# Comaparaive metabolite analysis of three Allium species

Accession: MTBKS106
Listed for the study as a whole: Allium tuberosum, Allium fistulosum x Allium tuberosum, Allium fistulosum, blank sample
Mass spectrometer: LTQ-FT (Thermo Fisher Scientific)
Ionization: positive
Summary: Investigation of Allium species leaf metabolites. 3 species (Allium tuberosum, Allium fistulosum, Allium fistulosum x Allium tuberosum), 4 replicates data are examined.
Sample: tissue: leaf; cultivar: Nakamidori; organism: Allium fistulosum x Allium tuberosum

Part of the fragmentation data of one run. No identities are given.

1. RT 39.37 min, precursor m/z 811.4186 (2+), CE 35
666.0683, 227; 680.0616, 753; 680.8369, 151; 722.7109, 207; 736.2886, 1000; 736.9196, 846; 737.5347, 243; 788.0396, 284; 789.0937, 64; 793.3657, 115; 801.6893, 100; 994.4783, 67; 1065.4786, 151; 1164.5444, 280; 1165.5383, 166; 1166.5959, 78; 1221.6106, 132; 1222.5247, 88

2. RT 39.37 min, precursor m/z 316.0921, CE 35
133.0410, 100; 151.0543, 108; 177.1532, 151; 216.0819, 148; 259.0013, 106; 260.9244, 1000; 272.9703, 391; 273.9308, 113; 274.8955, 113; 277.0069, 168; 279.1211, 109; 280.1121, 94; 281.1754, 228; 288.1484, 283; 298.2184, 701; 300.1826, 150; 301.2599, 197; 308.2286, 197

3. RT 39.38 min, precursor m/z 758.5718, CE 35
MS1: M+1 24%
427.0253, 122; 429.0418, 141; 442.0222, 362; 442.8210, 108; 443.9846, 505; 496.2377, 135; 502.3810, 127; 503.2145, 216; 516.0372, 631; 516.9744, 322; 518.0690, 1000; 543.7908, 88; 544.9418, 103; 558.9892, 825; 559.9816, 110; 586.4620, 98; 664.6862, 81; 740.1913, 400

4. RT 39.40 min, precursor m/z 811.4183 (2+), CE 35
666.1047, 218; 679.7890, 463; 680.5250, 519; 722.6320, 217; 736.3219, 860; 737.1588, 1000; 788.1293, 281; 789.1397, 75; 793.5937, 130; 801.7701, 93; 994.4805, 74; 1065.4867, 141; 1066.4894, 75; 1164.5205, 260; 1165.5231, 181; 1166.5894, 69; 1221.5426, 122; 1222.6042, 83

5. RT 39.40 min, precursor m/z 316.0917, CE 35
133.1182, 137; 212.1635, 203; 242.2748, 155; 251.9762, 135; 261.1011, 1000; 268.2620, 148; 273.0582, 452; 274.0999, 115; 275.2327, 139; 282.8962, 199; 287.8582, 494; 294.8182, 138; 296.0560, 160; 298.3047, 999; 300.9736, 355; 303.3106, 160; 306.3602, 103; 307.0391, 360

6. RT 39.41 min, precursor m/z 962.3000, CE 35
359.9736, 190; 473.0272, 145; 572.1829, 271; 735.0849, 72; 737.4509, 29; 745.8105, 109; 746.5493, 36; 799.5845, 24; 817.3992, 170; 834.4083, 50; 836.3011, 138; 846.3641, 371; 867.4745, 22; 879.4382, 1000; 880.7769, 46; 917.1245, 505; 918.2930, 25; 943.5228, 29

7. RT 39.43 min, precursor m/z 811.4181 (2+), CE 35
666.0153, 204; 679.8161, 413; 680.4955, 526; 722.6011, 216; 727.6456, 86; 736.3759, 1000; 737.0513, 902; 737.9985, 64; 787.8597, 152; 788.5620, 204; 793.1461, 126; 793.9939, 102; 802.0734, 84; 1065.4656, 121; 1066.5099, 70; 1164.5476, 288; 1165.5537, 199; 1221.5483, 113

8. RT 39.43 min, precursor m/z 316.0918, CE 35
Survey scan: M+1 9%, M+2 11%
187.1013, 165; 193.0510, 161; 212.2504, 208; 221.8303, 215; 260.9977, 1000; 270.1720, 117; 271.9634, 135; 273.0145, 525; 274.8424, 203; 278.8308, 300; 280.2638, 357; 288.0052, 361; 297.2777, 605; 300.1516, 143; 301.1345, 139; 302.1543, 222; 303.7247, 364; 307.0148, 292

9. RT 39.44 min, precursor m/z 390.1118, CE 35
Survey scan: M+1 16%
270.1308, 104; 282.1083, 103; 285.2532, 120; 298.3647, 165; 302.0802, 164; 308.0092, 1000; 321.9925, 283; 333.9290, 123; 341.1890, 180; 344.3271, 145; 349.3068, 114; 362.2747, 124; 366.3025, 123; 371.3353, 518; 372.2620, 199; 375.0515, 235; 376.0450, 181; 380.7893, 97

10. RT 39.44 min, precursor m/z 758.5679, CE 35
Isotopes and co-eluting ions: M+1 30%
427.1872, 179; 428.5240, 61; 429.1248, 91; 442.0005, 180; 443.0108, 318; 443.9583, 276; 478.2166, 79; 501.0250, 74; 501.9840, 63; 502.9587, 88; 516.0217, 295; 517.0369, 278; 518.1307, 689; 545.2250, 64; 558.9587, 1000; 722.4173, 65; 725.9628, 52; 740.2567, 397

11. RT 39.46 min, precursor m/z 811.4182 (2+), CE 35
666.1215, 182; 680.0941, 762; 681.0483, 177; 722.7485, 195; 727.6860, 73; 736.3591, 1000; 737.0938, 884; 788.1085, 246; 789.0565, 73; 793.2436, 105; 801.6860, 74; 994.4504, 71; 1065.4779, 115; 1066.5189, 61; 1164.5601, 250; 1165.5809, 181; 1221.5901, 92; 1222.5675, 71

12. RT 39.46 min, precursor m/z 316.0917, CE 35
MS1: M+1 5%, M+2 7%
206.0831, 139; 212.1028, 230; 238.9309, 179; 242.2587, 492; 250.2970, 260; 253.1083, 194; 261.0517, 1000; 264.1725, 199; 273.0307, 718; 288.0258, 395; 295.7353, 240; 298.2734, 779; 299.1278, 143; 301.0203, 894; 304.2271, 161; 306.9806, 350; 307.8795, 286; 309.0711, 159

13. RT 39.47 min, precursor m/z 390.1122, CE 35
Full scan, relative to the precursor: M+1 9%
249.7474, 151; 256.1623, 120; 267.0555, 195; 303.0506, 150; 307.1805, 135; 308.0277, 867; 316.2411, 103; 321.8434, 335; 335.2693, 105; 342.3959, 172; 344.1856, 341; 348.9898, 172; 358.0716, 105; 371.2317, 415; 372.1767, 1000; 374.9948, 184; 375.9845, 170; 380.8408, 250

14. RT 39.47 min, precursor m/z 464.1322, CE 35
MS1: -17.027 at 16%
193.0392, 269; 195.1266, 533; 208.9790, 772; 268.9022, 358; 320.8554, 186; 336.3814, 257; 349.2372, 214; 364.2910, 231; 379.1130, 183; 406.9380, 235; 413.0725, 221; 419.2386, 386; 420.2155, 251; 428.0437, 228; 445.4131, 557; 446.3296, 1000; 449.0568, 232; 455.2670, 394

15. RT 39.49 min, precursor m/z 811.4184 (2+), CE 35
665.8356, 55; 666.5826, 60; 679.8536, 286; 680.6147, 290; 722.6025, 128; 727.7114, 37; 736.5668, 1000; 737.5217, 212; 787.8477, 85; 788.4551, 108; 793.2318, 65; 801.7341, 69; 1065.5317, 72; 1066.5455, 39; 1164.5004, 186; 1165.5042, 126; 1221.5090, 62; 1222.5739, 65

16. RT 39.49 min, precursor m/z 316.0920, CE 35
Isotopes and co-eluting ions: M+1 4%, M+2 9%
133.0751, 74; 140.8402, 80; 173.2258, 121; 199.2554, 74; 205.8354, 89; 250.2391, 95; 261.0909, 791; 273.1108, 224; 275.3273, 110; 278.1158, 84; 288.0323, 135; 298.1378, 1000; 298.9041, 173; 299.6992, 192; 301.0412, 151; 302.0167, 141; 304.8677, 103; 306.3045, 153

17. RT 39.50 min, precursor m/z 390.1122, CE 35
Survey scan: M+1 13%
178.1479, 182; 258.1105, 139; 267.1812, 269; 298.3331, 745; 302.8234, 294; 308.0681, 1000; 317.2687, 250; 319.3842, 193; 343.8062, 244; 349.2146, 221; 354.2984, 149; 360.3249, 183; 361.1819, 207; 371.4515, 194; 372.2882, 584; 374.2658, 184; 375.1654, 307; 375.8785, 159

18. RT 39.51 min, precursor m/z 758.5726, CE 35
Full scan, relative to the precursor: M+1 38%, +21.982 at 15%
412.1783, 106; 413.1176, 80; 428.1439, 66; 429.1565, 207; 441.9363, 229; 443.0100, 211; 444.0461, 505; 472.1562, 64; 502.2554, 277; 516.1228, 669; 517.1867, 487; 518.0564, 1000; 558.7766, 509; 559.3948, 168; 684.7756, 80; 701.6205, 104; 726.2636, 104; 739.9335, 438

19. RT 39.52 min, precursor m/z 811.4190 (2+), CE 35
666.0235, 203; 680.0652, 729; 681.0042, 157; 722.6163, 213; 727.6422, 78; 736.3339, 945; 736.9783, 1000; 788.1771, 362; 789.0118, 75; 793.6819, 113; 801.9590, 85; 994.4741, 78; 1065.4727, 136; 1066.5226, 68; 1164.5173, 253; 1165.4803, 176; 1221.5269, 102; 1222.6913, 63

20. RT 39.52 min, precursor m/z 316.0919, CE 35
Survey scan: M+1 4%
151.1250, 88; 242.2658, 227; 250.2607, 140; 261.0532, 1000; 271.1783, 173; 272.0600, 110; 273.1249, 309; 274.1302, 122; 274.9965, 192; 280.1416, 279; 281.2264, 245; 286.3102, 112; 287.1481, 124; 287.9592, 133; 288.8550, 132; 302.2683, 128; 306.8183, 330; 309.0562, 99

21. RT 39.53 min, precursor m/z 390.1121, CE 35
267.2896, 130; 289.9800, 116; 297.7945, 172; 308.0303, 1000; 322.0167, 222; 331.2740, 120; 332.3062, 145; 334.1665, 249; 342.3532, 208; 344.1931, 136; 346.8897, 154; 349.2594, 243; 361.3769, 155; 362.9088, 192; 371.4437, 239; 372.3141, 932; 375.0811, 309; 376.0016, 129

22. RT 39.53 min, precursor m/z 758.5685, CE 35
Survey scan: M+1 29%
412.4383, 92; 427.2060, 163; 429.1041, 90; 441.8799, 295; 443.1492, 172; 444.0635, 278; 472.1221, 114; 496.4596, 263; 502.2995, 259; 503.1522, 117; 516.0030, 270; 516.8767, 438; 518.0168, 1000; 529.9384, 80; 547.9808, 94; 559.0165, 460; 711.5835, 106; 740.0582, 603

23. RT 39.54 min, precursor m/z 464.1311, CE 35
195.1620, 882; 209.1255, 892; 209.9205, 232; 312.2145, 396; 332.0527, 230; 349.2496, 456; 350.1150, 385; 369.1461, 285; 391.1451, 269; 418.0248, 233; 420.1455, 288; 422.8044, 406; 428.2743, 452; 431.0376, 341; 445.5048, 1000; 446.4445, 678; 448.9557, 461; 454.5561, 538

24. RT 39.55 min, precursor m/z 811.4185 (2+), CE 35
666.0158, 125; 679.7933, 277; 680.4987, 271; 722.4041, 89; 723.0350, 84; 736.5700, 1000; 737.5093, 196; 787.8502, 114; 788.5886, 91; 793.1317, 86; 794.0854, 62; 802.0009, 49; 1065.3877, 54; 1066.4541, 42; 1164.5543, 168; 1165.5022, 112; 1221.5022, 60; 1222.5867, 50

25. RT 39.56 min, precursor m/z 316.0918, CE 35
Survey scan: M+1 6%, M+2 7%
177.2058, 94; 204.1663, 183; 231.1664, 265; 237.2862, 92; 250.2982, 348; 254.1429, 125; 257.2394, 204; 261.0481, 858; 273.0886, 456; 274.7730, 376; 279.1764, 213; 280.3520, 290; 283.2456, 175; 294.0208, 132; 297.7037, 1000; 300.1881, 129; 301.2209, 198; 307.7261, 351

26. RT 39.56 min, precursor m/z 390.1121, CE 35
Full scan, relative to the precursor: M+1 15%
165.0737, 122; 207.1231, 78; 249.9987, 188; 286.3394, 84; 298.2618, 272; 308.0973, 1000; 310.1803, 93; 317.2093, 78; 321.9012, 113; 343.8846, 100; 345.9275, 106; 348.9893, 181; 365.0760, 123; 371.2383, 156; 372.2057, 359; 375.2419, 218; 375.9689, 148; 378.3874, 116

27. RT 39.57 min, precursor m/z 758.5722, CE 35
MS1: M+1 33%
426.8267, 89; 429.1058, 133; 441.9975, 180; 442.9386, 90; 444.0073, 284; 496.3958, 174; 502.0901, 195; 502.9966, 139; 516.0425, 205; 517.0292, 297; 518.0240, 1000; 558.5290, 94; 559.2964, 117; 622.8471, 82; 683.6850, 70; 698.4597, 92; 739.9199, 476; 740.6991, 168

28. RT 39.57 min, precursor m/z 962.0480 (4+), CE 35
360.0527, 69; 472.9180, 112; 572.1587, 126; 846.3416, 182; 879.3129, 406; 916.9623, 332; 1003.7906, 281; 1037.3762, 234; 1085.5486, 116; 1091.7816, 1000; 1096.1357, 142; 1118.2679, 128; 1119.0342, 59; 1124.7816, 646; 1162.2637, 80; 1209.3854, 103; 1308.6432, 91; 1318.5193, 69

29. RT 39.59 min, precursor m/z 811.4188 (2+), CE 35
666.1122, 128; 680.1146, 522; 681.0765, 61; 722.4007, 62; 723.1024, 78; 727.7111, 45; 736.5883, 1000; 737.4963, 195; 788.1398, 175; 789.1452, 47; 793.6125, 74; 801.7852, 62; 994.4609, 50; 1065.5453, 74; 1066.6047, 46; 1164.5582, 160; 1165.6006, 102; 1221.4913, 62

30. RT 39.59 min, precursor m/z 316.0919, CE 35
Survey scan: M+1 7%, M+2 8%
133.0362, 230; 151.0587, 145; 161.0210, 110; 208.9835, 123; 259.2340, 113; 261.0016, 958; 273.2658, 147; 274.2014, 343; 274.9107, 152; 279.9062, 237; 288.1091, 252; 289.7263, 226; 293.8513, 185; 298.0767, 1000; 306.6888, 776; 307.6655, 684; 308.2708, 270; 308.9437, 145

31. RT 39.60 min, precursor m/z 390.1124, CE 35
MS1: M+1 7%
164.1018, 134; 165.1267, 332; 267.1950, 161; 296.6873, 111; 298.3474, 435; 307.9795, 1000; 319.2124, 160; 324.6953, 90; 333.8850, 286; 344.4047, 193; 346.2875, 195; 349.0158, 187; 361.2314, 89; 371.3596, 338; 372.3851, 800; 374.9237, 110; 375.9445, 498; 381.9469, 231

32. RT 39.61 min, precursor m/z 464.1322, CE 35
194.9675, 603; 196.1420, 339; 209.1109, 587; 269.0120, 506; 325.0896, 439; 349.0502, 268; 350.0105, 219; 351.9059, 267; 385.4290, 238; 390.2828, 480; 400.8342, 237; 406.8103, 537; 407.9253, 396; 418.1160, 555; 423.2249, 346; 427.8436, 290; 445.4486, 570; 446.1403, 1000

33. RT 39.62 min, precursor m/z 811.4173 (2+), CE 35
665.7787, 88; 666.5402, 92; 679.8578, 249; 680.5142, 284; 722.3837, 77; 723.1476, 62; 736.5882, 1000; 737.5189, 114; 787.8920, 114; 788.5626, 125; 793.3171, 64; 801.6806, 54; 994.4971, 41; 1065.4849, 55; 1164.5537, 167; 1165.5739, 100; 1221.5400, 64; 1222.6130, 41

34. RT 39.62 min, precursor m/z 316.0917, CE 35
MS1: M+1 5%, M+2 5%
162.1680, 166; 192.9095, 130; 217.1711, 125; 231.9923, 121; 242.1960, 154; 244.9250, 147; 250.1215, 204; 261.0977, 993; 269.7643, 126; 273.0977, 374; 274.9594, 149; 278.8474, 238; 280.3516, 1000; 287.9846, 228; 292.9451, 129; 297.3325, 573; 301.2379, 392; 302.2869, 185

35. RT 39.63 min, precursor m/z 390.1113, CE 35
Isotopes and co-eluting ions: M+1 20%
164.1671, 148; 270.1905, 152; 300.0118, 130; 304.6689, 109; 308.0315, 1000; 310.1389, 208; 321.8752, 350; 330.7525, 122; 333.1375, 104; 334.7783, 298; 344.1609, 258; 349.0765, 486; 361.2999, 120; 364.6943, 120; 372.2782, 581; 375.0765, 327; 376.0424, 193; 380.4476, 258

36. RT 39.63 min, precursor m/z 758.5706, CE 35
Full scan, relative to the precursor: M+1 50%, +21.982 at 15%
396.9891, 85; 426.9760, 284; 428.1093, 112; 429.1281, 179; 441.8440, 387; 443.0271, 150; 443.9551, 409; 496.3760, 108; 501.0734, 108; 502.2513, 104; 515.9508, 430; 517.0165, 369; 517.9800, 1000; 559.0531, 188; 621.3956, 81; 645.8748, 70; 739.9484, 423; 740.7761, 118

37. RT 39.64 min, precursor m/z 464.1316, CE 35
194.0526, 159; 195.0464, 381; 257.2495, 129; 276.1887, 147; 282.2941, 195; 335.0166, 152; 335.6550, 125; 353.1210, 288; 374.2483, 165; 383.4341, 178; 392.9749, 261; 408.0692, 161; 417.1821, 160; 423.0053, 452; 431.9110, 136; 445.8443, 1000; 447.2155, 284; 451.9262, 169

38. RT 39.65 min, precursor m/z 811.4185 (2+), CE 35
666.0983, 184; 679.8868, 502; 680.6445, 440; 722.6329, 218; 727.7463, 68; 736.4171, 1000; 737.0280, 872; 737.8941, 74; 787.9263, 175; 788.6794, 150; 793.1777, 157; 794.0967, 85; 802.0401, 92; 1065.4932, 106; 1066.5066, 81; 1164.5325, 281; 1165.5387, 119; 1221.5898, 99

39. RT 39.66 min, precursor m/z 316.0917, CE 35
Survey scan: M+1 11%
114.0741, 91; 119.9692, 118; 147.1281, 90; 161.0561, 110; 215.1587, 125; 231.0352, 117; 241.9261, 209; 250.1072, 164; 259.2223, 330; 261.0349, 1000; 272.3161, 319; 273.1598, 137; 275.1053, 301; 278.9667, 150; 283.7320, 90; 288.2570, 233; 289.0308, 88; 307.3557, 157

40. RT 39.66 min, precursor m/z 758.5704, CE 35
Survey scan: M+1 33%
426.9804, 166; 428.2827, 55; 429.1733, 172; 442.0359, 262; 443.0580, 244; 443.8749, 536; 478.3524, 109; 496.5552, 111; 501.1691, 100; 503.2452, 103; 515.9091, 386; 516.9243, 281; 517.9593, 1000; 558.8409, 135; 640.4565, 66; 646.2884, 63; 728.7205, 58; 740.0432, 446

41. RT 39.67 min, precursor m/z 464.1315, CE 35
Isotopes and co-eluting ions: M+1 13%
194.9895, 387; 209.0597, 721; 269.1472, 256; 293.1201, 315; 350.0784, 201; 392.2581, 178; 401.2652, 205; 417.2458, 268; 418.2576, 188; 421.0935, 201; 422.4281, 187; 423.2645, 427; 441.0562, 539; 445.4616, 616; 446.4317, 1000; 449.2113, 195; 455.0018, 174; 461.9361, 183

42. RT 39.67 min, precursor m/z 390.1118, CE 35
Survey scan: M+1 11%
164.0910, 177; 165.1635, 223; 268.3060, 160; 298.0029, 117; 304.1974, 159; 307.9789, 1000; 322.0179, 104; 334.9892, 250; 346.1461, 224; 349.2161, 210; 350.3459, 230; 354.3183, 234; 361.2819, 126; 366.8694, 162; 371.2014, 209; 372.1565, 229; 374.1198, 176; 374.9996, 143

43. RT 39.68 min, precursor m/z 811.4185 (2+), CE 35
665.8010, 89; 666.5560, 77; 680.1130, 499; 681.0770, 75; 722.3550, 73; 723.1578, 95; 736.6245, 1000; 737.5614, 154; 787.8565, 111; 788.5870, 116; 793.1264, 59; 794.1133, 45; 801.6555, 79; 1065.5134, 74; 1164.5819, 158; 1165.5737, 97; 1221.5110, 62; 1222.6086, 57

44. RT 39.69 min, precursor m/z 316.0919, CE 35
133.1661, 179; 213.1096, 116; 250.2634, 190; 251.3015, 146; 257.8909, 102; 261.0211, 495; 264.7965, 122; 270.2803, 116; 272.9858, 291; 274.0386, 143; 280.2499, 133; 288.2266, 247; 293.1500, 183; 297.3231, 123; 298.2859, 1000; 300.1447, 127; 302.2906, 91; 306.7710, 103

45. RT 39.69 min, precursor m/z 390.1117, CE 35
164.1277, 205; 178.1734, 176; 263.1662, 185; 264.1393, 195; 298.1743, 181; 307.9936, 1000; 319.3324, 131; 330.7225, 179; 335.1772, 319; 336.9919, 210; 341.4210, 186; 349.1942, 212; 354.4096, 151; 370.3104, 190; 372.2856, 463; 375.0150, 306; 376.0704, 311; 380.8726, 193

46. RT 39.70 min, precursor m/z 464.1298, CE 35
195.1332, 329; 196.0970, 211; 208.1115, 232; 209.1198, 223; 268.9682, 199; 282.1090, 289; 318.7997, 251; 350.1388, 201; 382.8984, 186; 417.8274, 411; 419.4179, 195; 422.8939, 329; 424.4527, 272; 441.1439, 341; 445.4243, 818; 446.2226, 1000; 448.3251, 176; 455.0563, 369

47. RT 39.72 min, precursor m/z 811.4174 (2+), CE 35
665.7225, 83; 666.5318, 74; 680.0759, 504; 681.0486, 63; 722.7011, 125; 727.7501, 53; 736.6098, 1000; 737.5234, 186; 787.8017, 93; 788.5485, 130; 793.1082, 56; 794.0336, 47; 801.6604, 63; 1065.5422, 63; 1066.5801, 42; 1164.5667, 156; 1165.5624, 95; 1221.5608, 63

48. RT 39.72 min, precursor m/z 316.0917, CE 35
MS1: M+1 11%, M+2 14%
179.0127, 150; 206.1959, 191; 208.9191, 247; 231.1141, 198; 250.0364, 211; 261.0515, 955; 270.2518, 443; 271.1500, 427; 272.1381, 442; 272.9152, 366; 273.9313, 269; 288.1630, 1000; 288.9274, 174; 299.1252, 275; 299.9524, 344; 301.0816, 471; 302.2928, 284; 304.8029, 153

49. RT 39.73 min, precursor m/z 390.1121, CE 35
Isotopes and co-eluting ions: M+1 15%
164.1933, 185; 165.1407, 228; 192.9708, 106; 231.8823, 184; 308.1257, 1000; 319.3060, 100; 322.0177, 116; 330.7129, 190; 333.9213, 144; 344.3355, 279; 349.1005, 117; 349.8535, 121; 357.9682, 122; 361.3512, 109; 371.0956, 625; 371.7586, 248; 372.3874, 354; 376.0111, 174

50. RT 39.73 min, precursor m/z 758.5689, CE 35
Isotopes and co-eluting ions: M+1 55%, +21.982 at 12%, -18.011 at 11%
395.1345, 65; 413.0187, 85; 427.0535, 299; 429.0764, 244; 441.9766, 430; 442.9731, 99; 443.9591, 450; 478.3969, 101; 496.8411, 86; 502.2549, 223; 516.0162, 617; 517.1639, 396; 518.0438, 1000; 555.1821, 79; 599.2477, 99; 712.3435, 80; 721.9713, 82; 740.2082, 612

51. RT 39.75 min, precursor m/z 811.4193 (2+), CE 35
666.0120, 193; 680.0861, 800; 681.0076, 152; 722.6443, 228; 727.6577, 68; 736.2958, 882; 737.0828, 1000; 788.1172, 285; 788.9453, 66; 793.2303, 97; 794.1313, 82; 801.7411, 73; 1065.4481, 101; 1066.4875, 73; 1164.4956, 256; 1165.5192, 174; 1221.5566, 95; 1222.6094, 77

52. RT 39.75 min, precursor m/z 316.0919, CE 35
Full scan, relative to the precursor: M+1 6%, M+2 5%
133.1482, 256; 181.2237, 254; 217.0843, 188; 220.2797, 174; 227.2393, 174; 250.0880, 279; 254.0314, 163; 258.9562, 152; 260.8609, 1000; 273.0106, 732; 274.0862, 167; 274.8782, 408; 278.9209, 246; 280.1809, 633; 287.1451, 381; 288.2426, 221; 296.1884, 144; 297.7673, 562

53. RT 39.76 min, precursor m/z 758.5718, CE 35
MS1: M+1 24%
367.9155, 46; 395.0703, 92; 413.1373, 70; 427.0125, 141; 427.9518, 94; 428.9758, 109; 441.9797, 261; 442.9434, 250; 443.9243, 334; 496.3639, 71; 502.3738, 177; 503.1031, 136; 515.9132, 351; 517.1779, 397; 517.9972, 1000; 575.5218, 63; 646.1379, 43; 740.2243, 384

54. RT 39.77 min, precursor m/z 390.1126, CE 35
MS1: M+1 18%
129.9868, 94; 164.1237, 241; 165.1891, 230; 251.2360, 84; 307.9944, 1000; 319.1989, 109; 331.3774, 93; 335.3521, 88; 343.1399, 104; 344.1904, 119; 349.0621, 431; 358.0596, 124; 363.2839, 114; 369.0026, 268; 371.3866, 510; 372.4229, 429; 374.9837, 153; 380.8222, 188

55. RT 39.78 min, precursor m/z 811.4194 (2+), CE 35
665.8338, 95; 666.5768, 59; 680.0630, 495; 681.0975, 84; 722.3374, 63; 723.0362, 110; 727.7596, 54; 736.6011, 1000; 737.5049, 183; 787.8709, 102; 788.6343, 113; 793.2454, 64; 801.6697, 49; 1065.4690, 75; 1164.5458, 164; 1165.5085, 92; 1221.5311, 69; 1222.6086, 50

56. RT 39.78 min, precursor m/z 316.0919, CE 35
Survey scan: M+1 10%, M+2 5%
237.7397, 157; 241.1926, 240; 242.1035, 145; 256.1324, 181; 259.0375, 137; 261.1011, 495; 272.9894, 454; 275.1059, 571; 279.1241, 321; 286.2210, 147; 287.1674, 141; 288.0696, 209; 297.1649, 410; 298.1377, 1000; 300.6967, 258; 305.0696, 258; 306.8331, 376; 308.1154, 151

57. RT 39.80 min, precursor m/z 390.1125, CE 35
137.0500, 101; 169.0133, 110; 284.1700, 161; 308.0662, 1000; 319.3289, 148; 321.3288, 170; 322.1451, 181; 344.1891, 177; 346.1166, 146; 349.1904, 206; 354.2614, 120; 362.0190, 120; 367.2459, 187; 371.4503, 386; 372.3542, 178; 373.3279, 140; 374.9205, 162; 376.2810, 152

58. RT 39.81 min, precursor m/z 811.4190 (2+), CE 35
666.0549, 209; 680.0964, 778; 680.8792, 105; 722.5053, 167; 723.2397, 94; 728.2770, 63; 736.3859, 1000; 737.0367, 805; 737.9218, 69; 788.1495, 285; 793.4950, 130; 801.7321, 89; 994.4080, 82; 1065.4635, 106; 1164.5265, 290; 1165.5449, 159; 1221.6064, 88; 1222.5885, 76

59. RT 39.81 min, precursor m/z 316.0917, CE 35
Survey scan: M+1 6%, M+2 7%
162.1518, 165; 218.1852, 119; 260.9886, 1000; 262.2518, 120; 272.8738, 281; 273.7227, 321; 274.9999, 174; 279.3394, 390; 280.2134, 376; 288.2327, 176; 290.0200, 119; 290.9150, 187; 297.2445, 266; 298.1183, 952; 299.1042, 119; 300.0873, 150; 301.2815, 206; 308.2079, 188

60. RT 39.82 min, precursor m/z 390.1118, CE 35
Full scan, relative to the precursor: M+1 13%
164.1187, 290; 165.1976, 255; 284.2891, 121; 307.9602, 1000; 322.1172, 301; 326.1592, 156; 333.9348, 245; 335.1299, 96; 344.0544, 116; 346.2021, 154; 348.1598, 179; 349.1518, 409; 371.2954, 274; 372.4223, 311; 373.2322, 117; 374.9860, 274; 376.0320, 122; 382.9849, 262
